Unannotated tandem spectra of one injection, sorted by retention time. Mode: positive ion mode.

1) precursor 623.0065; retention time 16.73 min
540.005=100 477.989=38 558.017=32 393.970=24
475.993=23 455.987=18 415.970=15 413.975=13
541.012=12 331.953=11 351.961=9 289.942=7
373.967=6 457.980=6

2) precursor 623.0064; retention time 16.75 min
540.006=100 477.989=42 558.019=32 475.993=24
455.986=21 393.969=20 415.973=15 413.976=14
331.953=13 541.008=11 351.960=10 289.941=8
457.983=6 373.964=5

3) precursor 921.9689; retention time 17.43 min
622.034=100 644.027=88 574.645=86 339.868=75
690.670=75 315.891=72 677.995=69 278.932=66
164.917=63 162.017=61 726.594=59 561.717=56

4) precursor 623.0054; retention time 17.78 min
540.006=100 477.990=40 558.016=36 475.993=25
393.970=23 455.987=18 413.977=18 415.971=12
331.953=12 541.009=11 351.961=9 457.983=7
289.941=7 290.927=5

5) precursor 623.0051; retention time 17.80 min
540.007=100 477.989=44 558.017=32 393.971=26
475.993=25 455.987=20 413.976=16 331.953=15
415.973=14 541.007=13 351.959=11 289.942=10
457.984=6 269.936=6

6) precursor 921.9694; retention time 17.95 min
622.024=100 775.050=99 714.167=92 189.085=74
518.752=68 730.186=66 457.652=66 550.589=66
582.200=66 748.826=64 166.049=63 760.173=57
352.171=54 349.982=52

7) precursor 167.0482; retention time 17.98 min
151.025=100 133.014=51 152.023=17 149.042=14
103.051=8 156.993=7 95.073=6 133.998=6
150.912=6 97.074=6 120.080=5 153.024=5
134.016=4 150.099=4

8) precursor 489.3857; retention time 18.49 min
444.352=100 445.355=38 446.340=19 426.330=14
447.349=11 446.462=9 106.052=8 219.008=8
432.868=7 177.093=7 306.129=6 193.077=6
145.034=6 165.001=6

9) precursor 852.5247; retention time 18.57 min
549.485=100 550.490=34 220.037=19 229.049=17
547.462=10 286.070=10 188.090=10 170.080=7
237.226=7 551.500=7 768.519=7 608.184=7
292.013=7 230.056=6

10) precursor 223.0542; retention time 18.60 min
119.080=100 207.030=92 176.062=83 149.021=76
155.017=76 120.965=75 139.097=70 202.967=67
190.999=63

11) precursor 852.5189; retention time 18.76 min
549.488=100 550.492=39 220.035=12 188.089=9
551.485=8 286.066=8 152.074=7 237.225=7
206.093=6 547.475=6 768.515=5 816.542=5
229.048=5 304.075=5

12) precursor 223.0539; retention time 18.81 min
209.008=100 191.001=46 207.033=39 137.058=26
208.031=26 180.136=22 205.090=22 118.039=21
165.025=20 194.157=20 196.975=20 210.018=20
209.987=19 164.980=18

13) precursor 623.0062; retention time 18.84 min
540.006=100 558.014=39 477.991=33 475.993=23
455.988=22 413.975=20 415.969=19 393.970=19
331.954=15 541.004=12 289.941=8 351.957=8
395.963=7 287.946=6

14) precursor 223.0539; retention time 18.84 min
207.031=100 209.013=67 191.001=63 208.035=38
210.015=36 171.009=32 135.084=25 149.101=23

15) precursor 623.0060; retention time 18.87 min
540.006=100 477.991=42 558.017=33 393.969=31
455.988=26 475.991=24 541.009=17 331.952=17
413.975=14 415.973=14 351.959=10 478.989=9
125.990=9 289.942=8

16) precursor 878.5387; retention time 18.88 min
575.501=100 576.511=34 577.511=23 326.057=22
290.036=19 794.544=12 113.060=12 237.217=11
575.555=11 123.039=9 578.508=8 133.978=8
120.963=7 162.073=7

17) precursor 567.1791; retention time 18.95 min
310.308=100 282.280=99 477.207=72 311.313=35
309.330=27 195.102=17 224.198=17 327.334=16
281.303=15 239.124=14 199.111=14 299.118=14
311.141=13 511.164=13

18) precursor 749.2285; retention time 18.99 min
659.256=100 613.251=46 223.101=36 315.152=32
745.848=28 403.214=28 219.097=24 251.916=23
115.077=23 533.046=22 130.090=22 704.325=22
401.215=21 651.631=21

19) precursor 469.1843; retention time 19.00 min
209.077=100 179.104=82 229.051=82 361.167=76
221.114=75 176.987=67 422.283=66 194.150=65
281.167=61 249.121=60 123.041=59 140.945=59
260.996=59 407.806=57

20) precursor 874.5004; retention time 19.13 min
326.060=100 575.501=94 290.042=40 669.439=29
308.049=16 576.499=15 188.092=11 268.055=10
549.490=10 670.443=10 267.115=8 571.472=8
472.320=8 217.124=8

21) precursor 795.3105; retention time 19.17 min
705.348=100 749.323=55 613.334=32 483.284=31
495.455=30 99.082=29 146.102=27 353.228=27
189.045=27 180.073=26 439.111=26 793.405=25
221.072=25 235.029=25

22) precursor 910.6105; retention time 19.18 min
299.258=100 327.289=68 551.504=48 552.505=32
328.297=15 795.333=13 215.161=11 119.012=10
408.122=9 426.244=9 300.264=9 127.040=9
550.805=8 237.076=8

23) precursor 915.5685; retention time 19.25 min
299.255=100 328.292=69 645.347=58 327.291=48
552.513=31 619.520=28 371.271=27 553.503=27
300.262=26 739.785=25 135.116=25 289.143=22
265.100=22 609.100=22

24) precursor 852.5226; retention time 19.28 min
549.488=100 550.491=33 551.496=15 188.089=10
220.036=7 268.055=6 239.235=5 237.224=4
769.528=4 547.470=4 286.062=3 816.553=3
240.239=3 768.514=3

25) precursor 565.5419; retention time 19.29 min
310.309=100 282.278=93 563.458=23 311.311=21
283.281=18 309.323=17 299.307=16 281.293=15
327.339=12 327.279=12 563.375=8 179.110=8
477.204=7 336.169=6

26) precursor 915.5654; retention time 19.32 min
552.503=100 299.256=81 327.284=72 587.546=66
300.265=60 553.505=53 328.293=49 551.512=49
393.146=32 550.190=32 439.250=31 501.224=29
227.127=28 348.004=28

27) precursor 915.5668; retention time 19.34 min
300.265=100 299.258=98 645.350=89 552.493=76
327.287=74 328.292=65 587.539=41 551.494=40
553.515=39 615.569=38 673.367=37 912.758=34
913.403=32 337.128=31

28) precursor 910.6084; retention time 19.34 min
299.257=100 327.292=83 551.503=66 552.510=28
300.262=18 351.208=8 328.290=7 173.072=6
367.132=6 553.517=5 274.151=5 211.077=5
347.217=5 167.057=5

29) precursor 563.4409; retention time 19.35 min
310.308=100 282.276=91 311.314=24 299.303=19
309.330=16 281.295=13 327.337=12 561.520=12
283.285=10 560.531=10 137.094=9 176.065=7
322.311=7 561.395=7

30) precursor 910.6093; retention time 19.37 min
327.291=100 299.259=95 551.501=88 552.501=27
328.290=27 300.262=23 97.032=13 369.250=12
145.051=11 503.312=9 194.092=9 553.514=8
109.090=7 179.104=7

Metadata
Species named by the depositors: Colostethus panamansis
Instrument: maXis
Study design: Bacterial isolates cultured from the skin of Panamanian rocket frogs were extracted and profiled by LC-MS/MS to map metabolites onto a 3D frog model. Isolates come from dorsal and ventral body regions of four frogs. Controls include an R2A medium blank and pure compounds.
Extract: ethyl acetate
Medium: R2A broth
Setting: ventral skin
Data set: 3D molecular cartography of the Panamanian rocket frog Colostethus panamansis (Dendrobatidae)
